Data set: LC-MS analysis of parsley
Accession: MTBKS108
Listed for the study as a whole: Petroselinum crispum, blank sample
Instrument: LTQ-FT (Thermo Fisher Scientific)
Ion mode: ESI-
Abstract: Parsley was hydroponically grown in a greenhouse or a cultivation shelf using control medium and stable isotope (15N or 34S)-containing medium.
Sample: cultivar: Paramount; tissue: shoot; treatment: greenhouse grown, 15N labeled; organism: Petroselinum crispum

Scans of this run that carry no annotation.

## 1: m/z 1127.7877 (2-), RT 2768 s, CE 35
<ms2>
  <peak mz="431.2064" intensity="12"/>
  <peak mz="563.1289" intensity="999"/>
</ms2>

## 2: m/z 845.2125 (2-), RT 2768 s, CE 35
<ms2>
  <peak mz="505.7866" intensity="63"/>
  <peak mz="506.5135" intensity="50"/>
  <peak mz="507.4406" intensity="55"/>
  <peak mz="650.2912" intensity="47"/>
  <peak mz="665.7543" intensity="51"/>
  <peak mz="667.6455" intensity="144"/>
  <peak mz="668.3432" intensity="311"/>
  <peak mz="669.5010" intensity="167"/>
  <peak mz="709.6812" intensity="42"/>
  <peak mz="764.3136" intensity="58"/>
  <peak mz="785.4244" intensity="48"/>
  <peak mz="809.5886" intensity="53"/>
  <peak mz="826.4284" intensity="999"/>
  <peak mz="827.4269" intensity="524"/>
</ms2>

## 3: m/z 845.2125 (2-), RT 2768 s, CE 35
<ms2>
  <peak mz="345.3719" intensity="15"/>
  <peak mz="507.4395" intensity="20"/>
  <peak mz="563.2670" intensity="999"/>
  <peak mz="665.5018" intensity="23"/>
  <peak mz="669.5840" intensity="103"/>
  <peak mz="683.3877" intensity="15"/>
  <peak mz="709.1837" intensity="16"/>
  <peak mz="783.3779" intensity="32"/>
  <peak mz="785.5286" intensity="27"/>
  <peak mz="801.3392" intensity="42"/>
  <peak mz="827.4318" intensity="326"/>
  <peak mz="828.2703" intensity="36"/>
  <peak mz="1126.5996" intensity="639"/>
  <peak mz="1127.2524" intensity="23"/>
</ms2>

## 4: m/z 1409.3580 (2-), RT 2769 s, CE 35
<ms2>
  <peak mz="945.7000" intensity="997"/>
  <peak mz="1215.4364" intensity="999"/>
</ms2>

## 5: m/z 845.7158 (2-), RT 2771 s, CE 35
<ms2>
  <peak mz="269.1009" intensity="21"/>
  <peak mz="507.2394" intensity="13"/>
  <peak mz="563.2133" intensity="999"/>
  <peak mz="669.3911" intensity="42"/>
  <peak mz="683.1870" intensity="16"/>
  <peak mz="783.4117" intensity="15"/>
  <peak mz="785.0416" intensity="16"/>
  <peak mz="801.0025" intensity="10"/>
  <peak mz="801.6528" intensity="10"/>
  <peak mz="827.3688" intensity="106"/>
  <peak mz="1126.1200" intensity="92"/>
  <peak mz="1126.7375" intensity="726"/>
</ms2>

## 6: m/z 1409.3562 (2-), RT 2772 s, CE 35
<ms2>
  <peak mz="764.9368" intensity="999"/>
  <peak mz="1303.2234" intensity="256"/>
</ms2>

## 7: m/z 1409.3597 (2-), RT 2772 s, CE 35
<ms2>
  <peak mz="1197.4110" intensity="999"/>
</ms2>

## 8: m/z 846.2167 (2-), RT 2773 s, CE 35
<ms2>
  <peak mz="507.2246" intensity="109"/>
  <peak mz="651.6058" intensity="34"/>
  <peak mz="665.3187" intensity="54"/>
  <peak mz="667.4313" intensity="47"/>
  <peak mz="669.3455" intensity="334"/>
  <peak mz="670.6329" intensity="87"/>
  <peak mz="683.3395" intensity="25"/>
  <peak mz="765.5375" intensity="58"/>
  <peak mz="783.3491" intensity="54"/>
  <peak mz="809.4858" intensity="34"/>
  <peak mz="827.3805" intensity="999"/>
  <peak mz="828.4637" intensity="288"/>
  <peak mz="1126.4976" intensity="28"/>
  <peak mz="1127.5242" intensity="24"/>
</ms2>

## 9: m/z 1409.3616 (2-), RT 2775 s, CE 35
<ms2>
  <peak mz="845.9335" intensity="999"/>
  <peak mz="1039.9896" intensity="785"/>
  <peak mz="1289.1130" intensity="856"/>
</ms2>

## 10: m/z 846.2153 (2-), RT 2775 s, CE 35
<ms2>
  <peak mz="345.4656" intensity="43"/>
  <peak mz="507.3144" intensity="99"/>
  <peak mz="563.1772" intensity="436"/>
  <peak mz="564.2007" intensity="179"/>
  <peak mz="668.7446" intensity="133"/>
  <peak mz="669.5725" intensity="299"/>
  <peak mz="670.3317" intensity="136"/>
  <peak mz="783.2172" intensity="111"/>
  <peak mz="801.2403" intensity="45"/>
  <peak mz="809.6286" intensity="131"/>
  <peak mz="827.4108" intensity="999"/>
  <peak mz="828.4042" intensity="339"/>
  <peak mz="1126.4812" intensity="166"/>
  <peak mz="1127.4885" intensity="317"/>
</ms2>

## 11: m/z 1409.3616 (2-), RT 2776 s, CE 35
<ms2>
  <peak mz="552.2097" intensity="386"/>
  <peak mz="577.3119" intensity="999"/>
  <peak mz="1361.7175" intensity="684"/>
</ms2>

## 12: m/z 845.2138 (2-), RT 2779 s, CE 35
<ms2>
  <peak mz="507.4183" intensity="131"/>
  <peak mz="563.2589" intensity="236"/>
  <peak mz="564.2504" intensity="151"/>
  <peak mz="668.2740" intensity="79"/>
  <peak mz="669.5026" intensity="715"/>
  <peak mz="670.5304" intensity="122"/>
  <peak mz="765.2864" intensity="76"/>
  <peak mz="783.5003" intensity="67"/>
  <peak mz="785.3574" intensity="71"/>
  <peak mz="809.5474" intensity="82"/>
  <peak mz="827.3724" intensity="999"/>
  <peak mz="828.3857" intensity="371"/>
  <peak mz="1126.7906" intensity="229"/>
  <peak mz="1127.7124" intensity="190"/>
</ms2>

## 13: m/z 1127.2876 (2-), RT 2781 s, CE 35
<ms2>
  <peak mz="405.2156" intensity="70"/>
  <peak mz="558.3198" intensity="64"/>
  <peak mz="562.6571" intensity="82"/>
  <peak mz="563.3022" intensity="999"/>
  <peak mz="731.8586" intensity="108"/>
  <peak mz="803.9283" intensity="62"/>
  <peak mz="920.0110" intensity="150"/>
  <peak mz="951.2402" intensity="78"/>
  <peak mz="958.2203" intensity="67"/>
  <peak mz="1003.1902" intensity="55"/>
  <peak mz="1036.7637" intensity="57"/>
  <peak mz="1067.5598" intensity="42"/>
  <peak mz="1082.5415" intensity="65"/>
  <peak mz="1108.7090" intensity="45"/>
</ms2>

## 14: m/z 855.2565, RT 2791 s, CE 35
<ms2>
  <peak mz="382.8547" intensity="370"/>
  <peak mz="675.3864" intensity="260"/>
  <peak mz="678.4720" intensity="227"/>
  <peak mz="679.1575" intensity="740"/>
  <peak mz="693.4072" intensity="999"/>
  <peak mz="707.2877" intensity="162"/>
  <peak mz="737.0137" intensity="154"/>
  <peak mz="765.9841" intensity="153"/>
  <peak mz="767.1736" intensity="375"/>
  <peak mz="793.0692" intensity="164"/>
  <peak mz="795.4225" intensity="261"/>
  <peak mz="811.2371" intensity="230"/>
  <peak mz="836.4083" intensity="357"/>
  <peak mz="837.2912" intensity="580"/>
</ms2>

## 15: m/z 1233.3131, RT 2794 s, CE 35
<ms2>
  <peak mz="669.0490" intensity="375"/>
  <peak mz="849.4569" intensity="148"/>
  <peak mz="911.2311" intensity="999"/>
  <peak mz="921.7196" intensity="201"/>
  <peak mz="963.5558" intensity="239"/>
  <peak mz="1055.9382" intensity="109"/>
  <peak mz="1212.8335" intensity="466"/>
</ms2>

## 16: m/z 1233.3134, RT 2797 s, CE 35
<ms2>
  <peak mz="727.3392" intensity="528"/>
  <peak mz="765.2234" intensity="403"/>
  <peak mz="909.0103" intensity="628"/>
  <peak mz="1010.5764" intensity="329"/>
  <peak mz="1202.3969" intensity="334"/>
  <peak mz="1213.4375" intensity="999"/>
  <peak mz="1214.4015" intensity="428"/>
</ms2>

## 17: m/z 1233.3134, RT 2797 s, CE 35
<ms2>
  <peak mz="640.0225" intensity="999"/>
</ms2>

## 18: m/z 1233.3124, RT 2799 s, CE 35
<ms2>
  <peak mz="851.3069" intensity="999"/>
  <peak mz="1052.8328" intensity="504"/>
  <peak mz="1101.1490" intensity="663"/>
</ms2>

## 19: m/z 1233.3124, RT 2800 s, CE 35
<ms2>
  <peak mz="357.1213" intensity="999"/>
  <peak mz="822.1918" intensity="498"/>
  <peak mz="1189.3682" intensity="339"/>
  <peak mz="1214.2452" intensity="606"/>
</ms2>

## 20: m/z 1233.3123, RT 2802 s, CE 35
<ms2>
  <peak mz="527.8995" intensity="999"/>
  <peak mz="639.4875" intensity="222"/>
  <peak mz="641.3132" intensity="221"/>
  <peak mz="1028.4375" intensity="544"/>
  <peak mz="1057.1373" intensity="833"/>
  <peak mz="1176.4340" intensity="836"/>
  <peak mz="1192.1820" intensity="750"/>
  <peak mz="1216.2112" intensity="286"/>
</ms2>

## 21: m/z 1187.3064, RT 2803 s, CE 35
<ms2>
  <peak mz="470.5038" intensity="145"/>
  <peak mz="545.1075" intensity="91"/>
  <peak mz="563.1230" intensity="32"/>
  <peak mz="593.2479" intensity="999"/>
  <peak mz="659.6759" intensity="96"/>
  <peak mz="727.1875" intensity="102"/>
  <peak mz="739.0494" intensity="130"/>
  <peak mz="893.2855" intensity="39"/>
  <peak mz="917.5386" intensity="255"/>
  <peak mz="928.6677" intensity="74"/>
  <peak mz="963.2419" intensity="67"/>
  <peak mz="978.6978" intensity="57"/>
  <peak mz="1143.1523" intensity="68"/>
  <peak mz="1151.3164" intensity="43"/>
</ms2>

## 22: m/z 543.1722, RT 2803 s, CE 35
<ms2>
  <peak mz="175.0861" intensity="15"/>
  <peak mz="327.0771" intensity="18"/>
  <peak mz="359.2728" intensity="39"/>
  <peak mz="375.2337" intensity="17"/>
  <peak mz="377.2437" intensity="21"/>
  <peak mz="385.1627" intensity="36"/>
  <peak mz="403.2524" intensity="273"/>
  <peak mz="421.1638" intensity="999"/>
  <peak mz="467.2167" intensity="32"/>
  <peak mz="481.1590" intensity="22"/>
  <peak mz="483.1732" intensity="19"/>
  <peak mz="499.0032" intensity="27"/>
  <peak mz="511.1727" intensity="59"/>
  <peak mz="525.0974" intensity="41"/>
</ms2>

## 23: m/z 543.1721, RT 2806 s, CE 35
<ms2>
  <peak mz="175.0015" intensity="15"/>
  <peak mz="277.1082" intensity="18"/>
  <peak mz="327.1155" intensity="20"/>
  <peak mz="359.1225" intensity="31"/>
  <peak mz="377.2712" intensity="14"/>
  <peak mz="385.2078" intensity="33"/>
  <peak mz="403.2763" intensity="314"/>
  <peak mz="421.2529" intensity="999"/>
  <peak mz="467.2576" intensity="25"/>
  <peak mz="481.2603" intensity="18"/>
  <peak mz="483.2725" intensity="22"/>
  <peak mz="499.2792" intensity="36"/>
  <peak mz="511.2765" intensity="42"/>
  <peak mz="525.2413" intensity="50"/>
</ms2>

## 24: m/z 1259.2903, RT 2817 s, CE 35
<ms2>
  <peak mz="507.5495" intensity="701"/>
  <peak mz="622.2445" intensity="668"/>
  <peak mz="665.2063" intensity="999"/>
  <peak mz="965.2233" intensity="844"/>
  <peak mz="981.4551" intensity="810"/>
  <peak mz="1060.3074" intensity="897"/>
  <peak mz="1208.3574" intensity="705"/>
  <peak mz="1241.5463" intensity="573"/>
</ms2>

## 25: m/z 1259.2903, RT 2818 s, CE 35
<ms2>
  <peak mz="841.4626" intensity="152"/>
  <peak mz="919.2964" intensity="171"/>
  <peak mz="958.6772" intensity="133"/>
  <peak mz="1054.3400" intensity="448"/>
  <peak mz="1082.3005" intensity="280"/>
  <peak mz="1085.5176" intensity="351"/>
  <peak mz="1238.7924" intensity="999"/>
  <peak mz="1240.9231" intensity="244"/>
</ms2>

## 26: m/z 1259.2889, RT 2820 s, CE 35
<ms2>
  <peak mz="441.2139" intensity="211"/>
  <peak mz="713.5153" intensity="290"/>
  <peak mz="820.0869" intensity="214"/>
  <peak mz="1019.1492" intensity="279"/>
  <peak mz="1081.4039" intensity="999"/>
  <peak mz="1083.4738" intensity="361"/>
  <peak mz="1179.5157" intensity="675"/>
  <peak mz="1214.3982" intensity="226"/>
  <peak mz="1215.4447" intensity="349"/>
</ms2>

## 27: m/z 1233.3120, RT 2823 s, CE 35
<ms2>
  <peak mz="393.2091" intensity="839"/>
  <peak mz="445.0584" intensity="335"/>
  <peak mz="717.2732" intensity="600"/>
  <peak mz="1095.6715" intensity="388"/>
  <peak mz="1212.8838" intensity="999"/>
</ms2>

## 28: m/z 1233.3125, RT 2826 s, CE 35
<ms2>
  <peak mz="1056.0874" intensity="701"/>
  <peak mz="1112.8572" intensity="999"/>
</ms2>

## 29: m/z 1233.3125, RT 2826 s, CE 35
<ms2>
  <peak mz="513.3636" intensity="473"/>
  <peak mz="541.4714" intensity="576"/>
  <peak mz="854.1360" intensity="999"/>
  <peak mz="933.8163" intensity="991"/>
  <peak mz="1000.4911" intensity="577"/>
  <peak mz="1113.7539" intensity="845"/>
</ms2>

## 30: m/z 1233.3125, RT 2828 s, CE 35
<ms2>
  <peak mz="752.2119" intensity="265"/>
  <peak mz="771.1971" intensity="242"/>
  <peak mz="824.2114" intensity="290"/>
  <peak mz="856.3168" intensity="479"/>
  <peak mz="889.5754" intensity="246"/>
  <peak mz="1008.2715" intensity="242"/>
  <peak mz="1060.8059" intensity="999"/>
  <peak mz="1188.9229" intensity="482"/>
  <peak mz="1201.2654" intensity="691"/>
  <peak mz="1215.4067" intensity="194"/>
</ms2>

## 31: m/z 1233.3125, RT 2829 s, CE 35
<ms2>
  <peak mz="448.2933" intensity="385"/>
  <peak mz="618.3608" intensity="355"/>
  <peak mz="639.5359" intensity="999"/>
  <peak mz="640.4496" intensity="414"/>
  <peak mz="664.3440" intensity="468"/>
  <peak mz="742.2271" intensity="858"/>
  <peak mz="949.1036" intensity="502"/>
  <peak mz="1014.8262" intensity="269"/>
  <peak mz="1053.5125" intensity="297"/>
  <peak mz="1144.0085" intensity="564"/>
  <peak mz="1190.3809" intensity="413"/>
  <peak mz="1215.1702" intensity="648"/>
</ms2>

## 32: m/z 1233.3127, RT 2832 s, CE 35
<ms2>
  <peak mz="392.4315" intensity="386"/>
  <peak mz="640.4802" intensity="777"/>
  <peak mz="670.3265" intensity="139"/>
  <peak mz="889.8588" intensity="812"/>
  <peak mz="1011.5005" intensity="740"/>
  <peak mz="1086.2505" intensity="999"/>
  <peak mz="1179.8496" intensity="476"/>
  <peak mz="1190.4778" intensity="206"/>
  <peak mz="1214.9849" intensity="631"/>
</ms2>

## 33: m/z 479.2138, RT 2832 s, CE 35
<ms2>
  <peak mz="157.0429" intensity="148"/>
  <peak mz="161.0476" intensity="273"/>
  <peak mz="175.0106" intensity="259"/>
  <peak mz="285.3408" intensity="64"/>
  <peak mz="303.2592" intensity="593"/>
  <peak mz="317.3029" intensity="148"/>
  <peak mz="343.2534" intensity="102"/>
  <peak mz="361.1781" intensity="65"/>
  <peak mz="417.2739" intensity="311"/>
  <peak mz="419.2229" intensity="801"/>
  <peak mz="432.1261" intensity="46"/>
  <peak mz="435.3180" intensity="68"/>
  <peak mz="443.3729" intensity="85"/>
  <peak mz="461.2446" intensity="999"/>
</ms2>

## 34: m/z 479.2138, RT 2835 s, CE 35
<ms2>
  <peak mz="157.0253" intensity="167"/>
  <peak mz="160.9863" intensity="331"/>
  <peak mz="174.9481" intensity="376"/>
  <peak mz="303.3074" intensity="830"/>
  <peak mz="316.1498" intensity="57"/>
  <peak mz="317.2985" intensity="187"/>
  <peak mz="361.1908" intensity="159"/>
  <peak mz="399.2417" intensity="81"/>
  <peak mz="400.4033" intensity="84"/>
  <peak mz="417.2338" intensity="256"/>
  <peak mz="419.3189" intensity="714"/>
  <peak mz="435.4358" intensity="61"/>
  <peak mz="443.1357" intensity="145"/>
  <peak mz="461.3283" intensity="999"/>
</ms2>

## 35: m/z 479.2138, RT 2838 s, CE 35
<ms2>
  <peak mz="160.9989" intensity="135"/>
  <peak mz="174.9858" intensity="267"/>
  <peak mz="303.2119" intensity="640"/>
  <peak mz="314.2679" intensity="93"/>
  <peak mz="315.0446" intensity="158"/>
  <peak mz="316.1546" intensity="158"/>
  <peak mz="317.0634" intensity="116"/>
  <peak mz="347.2921" intensity="61"/>
  <peak mz="361.3784" intensity="183"/>
  <peak mz="399.1838" intensity="97"/>
  <peak mz="417.2839" intensity="178"/>
  <peak mz="419.3038" intensity="579"/>
  <peak mz="443.2693" intensity="86"/>
  <peak mz="461.3333" intensity="999"/>
</ms2>

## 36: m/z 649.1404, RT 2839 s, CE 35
<ms2>
  <peak mz="347.2314" intensity="49"/>
  <peak mz="355.0290" intensity="62"/>
  <peak mz="397.1302" intensity="79"/>
  <peak mz="399.0911" intensity="79"/>
  <peak mz="469.3202" intensity="56"/>
  <peak mz="473.1691" intensity="59"/>
  <peak mz="487.2466" intensity="117"/>
  <peak mz="513.4816" intensity="52"/>
  <peak mz="517.0792" intensity="116"/>
  <peak mz="519.1271" intensity="72"/>
  <peak mz="587.2953" intensity="93"/>
  <peak mz="589.2894" intensity="55"/>
  <peak mz="605.1425" intensity="999"/>
  <peak mz="631.0063" intensity="183"/>
</ms2>

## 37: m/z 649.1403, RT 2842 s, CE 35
<ms2>
  <peak mz="605.1157" intensity="999"/>
</ms2>

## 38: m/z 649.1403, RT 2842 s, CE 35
<ms2>
  <peak mz="315.2086" intensity="244"/>
  <peak mz="357.2828" intensity="121"/>
  <peak mz="438.9088" intensity="108"/>
  <peak mz="473.2106" intensity="374"/>
  <peak mz="487.6810" intensity="132"/>
  <peak mz="505.1321" intensity="210"/>
  <peak mz="575.9674" intensity="121"/>
  <peak mz="605.3737" intensity="358"/>
  <peak mz="606.2252" intensity="999"/>
  <peak mz="609.3355" intensity="161"/>
  <peak mz="629.2684" intensity="157"/>
  <peak mz="631.4007" intensity="127"/>
  <peak mz="634.9630" intensity="188"/>
  <peak mz="636.1719" intensity="177"/>
</ms2>

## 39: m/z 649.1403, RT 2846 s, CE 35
<ms2>
  <peak mz="605.1088" intensity="999"/>
</ms2>

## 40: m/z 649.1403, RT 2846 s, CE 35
<ms2>
  <peak mz="473.3676" intensity="26"/>
  <peak mz="487.3337" intensity="11"/>
  <peak mz="543.7570" intensity="18"/>
  <peak mz="569.2794" intensity="17"/>
  <peak mz="588.4182" intensity="16"/>
  <peak mz="605.1226" intensity="113"/>
  <peak mz="606.1985" intensity="999"/>
  <peak mz="613.4213" intensity="12"/>
  <peak mz="631.2031" intensity="69"/>
  <peak mz="632.1801" intensity="10"/>
</ms2>

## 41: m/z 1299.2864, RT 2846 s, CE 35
<ms2>
  <peak mz="612.2004" intensity="216"/>
  <peak mz="692.0184" intensity="872"/>
  <peak mz="839.3657" intensity="999"/>
</ms2>

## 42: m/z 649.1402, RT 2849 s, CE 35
<ms2>
  <peak mz="545.4349" intensity="19"/>
  <peak mz="563.0717" intensity="11"/>
  <peak mz="605.1406" intensity="999"/>
  <peak mz="606.2191" intensity="591"/>
  <peak mz="631.3597" intensity="20"/>
</ms2>

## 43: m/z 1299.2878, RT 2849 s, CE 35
<ms2>
  <peak mz="785.6024" intensity="999"/>
  <peak mz="1167.9629" intensity="859"/>
  <peak mz="1267.4862" intensity="375"/>
  <peak mz="1280.6702" intensity="447"/>
</ms2>

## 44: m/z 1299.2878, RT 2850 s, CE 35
<ms2>
  <peak mz="458.1496" intensity="42"/>
  <peak mz="545.3104" intensity="959"/>
  <peak mz="546.4020" intensity="49"/>
  <peak mz="563.3623" intensity="87"/>
  <peak mz="605.1718" intensity="999"/>
  <peak mz="606.1461" intensity="91"/>
  <peak mz="632.0740" intensity="115"/>
  <peak mz="648.6317" intensity="253"/>
  <peak mz="649.2687" intensity="28"/>
  <peak mz="718.4749" intensity="82"/>
  <peak mz="1200.1365" intensity="24"/>
  <peak mz="1241.2927" intensity="65"/>
  <peak mz="1255.6337" intensity="101"/>
  <peak mz="1282.5720" intensity="67"/>
</ms2>

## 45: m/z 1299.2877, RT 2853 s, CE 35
<ms2>
  <peak mz="539.1639" intensity="376"/>
  <peak mz="564.0002" intensity="999"/>
  <peak mz="972.8467" intensity="319"/>
  <peak mz="1050.5967" intensity="347"/>
  <peak mz="1179.4041" intensity="604"/>
</ms2>

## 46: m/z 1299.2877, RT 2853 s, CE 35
<ms2>
  <peak mz="545.3645" intensity="452"/>
  <peak mz="605.2054" intensity="999"/>
  <peak mz="648.3265" intensity="97"/>
  <peak mz="649.1094" intensity="72"/>
  <peak mz="736.5518" intensity="107"/>
  <peak mz="740.6447" intensity="61"/>
  <peak mz="851.1442" intensity="55"/>
  <peak mz="937.2185" intensity="78"/>
  <peak mz="1123.3403" intensity="73"/>
  <peak mz="1238.3796" intensity="24"/>
  <peak mz="1254.4150" intensity="27"/>
</ms2>

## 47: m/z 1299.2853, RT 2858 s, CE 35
<ms2>
  <peak mz="545.5828" intensity="449"/>
  <peak mz="563.1467" intensity="475"/>
  <peak mz="577.1584" intensity="500"/>
  <peak mz="623.3199" intensity="795"/>
  <peak mz="771.4476" intensity="774"/>
  <peak mz="925.2229" intensity="686"/>
  <peak mz="973.3798" intensity="442"/>
  <peak mz="1108.4553" intensity="490"/>
  <peak mz="1207.6676" intensity="714"/>
  <peak mz="1209.3074" intensity="937"/>
  <peak mz="1253.2555" intensity="447"/>
  <peak mz="1254.9424" intensity="999"/>
  <peak mz="1270.3710" intensity="513"/>
  <peak mz="1281.4688" intensity="866"/>
</ms2>

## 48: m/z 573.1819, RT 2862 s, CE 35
<ms2>
  <peak mz="173.1437" intensity="93"/>
  <peak mz="241.0174" intensity="56"/>
  <peak mz="267.1667" intensity="15"/>
  <peak mz="285.1912" intensity="77"/>
  <peak mz="373.2409" intensity="193"/>
  <peak mz="381.2811" intensity="13"/>
  <peak mz="399.2507" intensity="999"/>
  <peak mz="417.1484" intensity="707"/>
  <peak mz="441.1901" intensity="14"/>
  <peak mz="527.2425" intensity="14"/>
  <peak mz="529.1712" intensity="556"/>
  <peak mz="555.2020" intensity="150"/>
</ms2>

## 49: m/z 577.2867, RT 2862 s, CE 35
<ms2>
  <peak mz="269.0591" intensity="348"/>
  <peak mz="385.3062" intensity="62"/>
  <peak mz="397.3381" intensity="65"/>
  <peak mz="415.2332" intensity="77"/>
  <peak mz="417.2499" intensity="97"/>
  <peak mz="445.3148" intensity="171"/>
  <peak mz="515.5101" intensity="50"/>
  <peak mz="517.2565" intensity="171"/>
  <peak mz="531.0086" intensity="999"/>
  <peak mz="533.2043" intensity="199"/>
  <peak mz="535.2638" intensity="170"/>
  <peak mz="541.2266" intensity="61"/>
  <peak mz="547.3361" intensity="51"/>
  <peak mz="559.2845" intensity="325"/>
</ms2>

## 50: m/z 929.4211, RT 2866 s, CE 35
<ms2>
  <peak mz="431.2791" intensity="30"/>
  <peak mz="475.4728" intensity="29"/>
  <peak mz="569.3063" intensity="28"/>
  <peak mz="605.3052" intensity="35"/>
  <peak mz="621.1608" intensity="31"/>
  <peak mz="667.7238" intensity="24"/>
  <peak mz="753.2964" intensity="24"/>
  <peak mz="759.3415" intensity="25"/>
  <peak mz="797.5084" intensity="45"/>
  <peak mz="807.1334" intensity="24"/>
  <peak mz="866.9519" intensity="23"/>
  <peak mz="884.9448" intensity="177"/>
  <peak mz="885.5790" intensity="999"/>
  <peak mz="911.4781" intensity="27"/>
</ms2>

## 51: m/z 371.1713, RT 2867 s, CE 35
<ms2>
  <peak mz="119.0507" intensity="47"/>
  <peak mz="127.0803" intensity="45"/>
  <peak mz="202.9579" intensity="426"/>
  <peak mz="205.0173" intensity="28"/>
  <peak mz="233.2678" intensity="26"/>
  <peak mz="236.0734" intensity="32"/>
  <peak mz="311.1317" intensity="999"/>
  <peak mz="314.1703" intensity="42"/>
  <peak mz="329.2055" intensity="271"/>
  <peak mz="339.1744" intensity="47"/>
  <peak mz="341.0284" intensity="38"/>
  <peak mz="343.2251" intensity="109"/>
  <peak mz="353.1284" intensity="230"/>
  <peak mz="356.3344" intensity="63"/>
</ms2>

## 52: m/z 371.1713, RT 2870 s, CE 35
<ms2>
  <peak mz="112.9557" intensity="326"/>
  <peak mz="149.0653" intensity="132"/>
  <peak mz="161.0704" intensity="119"/>
  <peak mz="178.9622" intensity="129"/>
  <peak mz="203.0470" intensity="469"/>
  <peak mz="214.0144" intensity="52"/>
  <peak mz="235.0471" intensity="244"/>
  <peak mz="265.1609" intensity="111"/>
  <peak mz="281.2240" intensity="89"/>
  <peak mz="311.0959" intensity="918"/>
  <peak mz="314.2780" intensity="171"/>
  <peak mz="325.2414" intensity="115"/>
  <peak mz="329.2920" intensity="999"/>
  <peak mz="351.7426" intensity="94"/>
</ms2>

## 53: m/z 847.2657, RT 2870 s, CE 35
<ms2>
  <peak mz="431.0742" intensity="186"/>
  <peak mz="508.2699" intensity="173"/>
  <peak mz="519.2167" intensity="331"/>
  <peak mz="563.3043" intensity="221"/>
  <peak mz="669.3815" intensity="192"/>
  <peak mz="670.3701" intensity="290"/>
  <peak mz="671.4944" intensity="502"/>
  <peak mz="785.4724" intensity="178"/>
  <peak mz="802.2753" intensity="999"/>
  <peak mz="803.3470" intensity="925"/>
  <peak mz="815.3312" intensity="159"/>
  <peak mz="816.4619" intensity="165"/>
  <peak mz="828.3394" intensity="799"/>
  <peak mz="829.4202" intensity="336"/>
</ms2>

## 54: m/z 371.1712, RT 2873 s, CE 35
<ms2>
  <peak mz="118.9151" intensity="70"/>
  <peak mz="160.8188" intensity="459"/>
  <peak mz="191.0413" intensity="64"/>
  <peak mz="203.1212" intensity="498"/>
  <peak mz="205.2237" intensity="120"/>
  <peak mz="209.1888" intensity="101"/>
  <peak mz="227.0838" intensity="364"/>
  <peak mz="283.0304" intensity="231"/>
  <peak mz="311.1727" intensity="999"/>
  <peak mz="327.0629" intensity="307"/>
  <peak mz="329.3896" intensity="136"/>
  <peak mz="341.0436" intensity="263"/>
  <peak mz="343.2130" intensity="277"/>
  <peak mz="356.2729" intensity="77"/>
</ms2>

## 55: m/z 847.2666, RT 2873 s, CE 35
<ms2>
  <peak mz="315.0583" intensity="194"/>
  <peak mz="431.2725" intensity="201"/>
  <peak mz="508.3839" intensity="208"/>
  <peak mz="519.2220" intensity="177"/>
  <peak mz="641.8357" intensity="192"/>
  <peak mz="670.3211" intensity="235"/>
  <peak mz="671.3306" intensity="441"/>
  <peak mz="683.4460" intensity="169"/>
  <peak mz="759.2804" intensity="215"/>
  <peak mz="787.1912" intensity="169"/>
  <peak mz="802.4841" intensity="255"/>
  <peak mz="803.3846" intensity="999"/>
  <peak mz="828.4138" intensity="884"/>
  <peak mz="829.3740" intensity="633"/>
</ms2>

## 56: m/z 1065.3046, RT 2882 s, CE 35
<ms2>
  <peak mz="481.1678" intensity="161"/>
  <peak mz="587.5981" intensity="336"/>
  <peak mz="595.3815" intensity="212"/>
  <peak mz="785.2263" intensity="161"/>
  <peak mz="885.5913" intensity="172"/>
  <peak mz="888.8348" intensity="717"/>
  <peak mz="901.0999" intensity="157"/>
  <peak mz="903.1736" intensity="270"/>
  <peak mz="921.3135" intensity="140"/>
  <peak mz="927.2977" intensity="588"/>
  <peak mz="970.0946" intensity="151"/>
  <peak mz="1020.5343" intensity="373"/>
  <peak mz="1028.4608" intensity="325"/>
  <peak mz="1047.6616" intensity="999"/>
</ms2>

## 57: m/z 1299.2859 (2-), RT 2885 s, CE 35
<ms2>
  <peak mz="683.7750" intensity="975"/>
  <peak mz="1119.5608" intensity="999"/>
  <peak mz="1255.1302" intensity="852"/>
  <peak mz="1257.4521" intensity="726"/>
</ms2>

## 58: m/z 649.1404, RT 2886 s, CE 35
<ms2>
  <peak mz="300.1464" intensity="299"/>
  <peak mz="315.0346" intensity="649"/>
  <peak mz="357.3856" intensity="117"/>
  <peak mz="475.2114" intensity="498"/>
  <peak mz="483.4739" intensity="113"/>
  <peak mz="488.3875" intensity="137"/>
  <peak mz="529.1904" intensity="275"/>
  <peak mz="548.0839" intensity="460"/>
  <peak mz="559.0714" intensity="154"/>
  <peak mz="571.1163" intensity="159"/>
  <peak mz="607.1758" intensity="999"/>
  <peak mz="609.3113" intensity="241"/>
  <peak mz="633.2209" intensity="730"/>
  <peak mz="636.4293" intensity="601"/>
</ms2>

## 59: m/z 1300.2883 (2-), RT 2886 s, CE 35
<ms2>
  <peak mz="1219.4612" intensity="605"/>
  <peak mz="1227.3528" intensity="999"/>
  <peak mz="1256.2471" intensity="423"/>
</ms2>

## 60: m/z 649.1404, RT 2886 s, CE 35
<ms2>
  <peak mz="318.1863" intensity="102"/>
  <peak mz="469.4246" intensity="467"/>
  <peak mz="473.1107" intensity="224"/>
  <peak mz="487.2372" intensity="999"/>
  <peak mz="492.2459" intensity="113"/>
  <peak mz="493.5111" intensity="92"/>
  <peak mz="526.4018" intensity="229"/>
  <peak mz="543.0508" intensity="122"/>
  <peak mz="587.5220" intensity="522"/>
  <peak mz="607.2967" intensity="294"/>
  <peak mz="609.2972" intensity="216"/>
  <peak mz="621.2925" intensity="155"/>
  <peak mz="631.1661" intensity="992"/>
  <peak mz="632.5352" intensity="262"/>
</ms2>
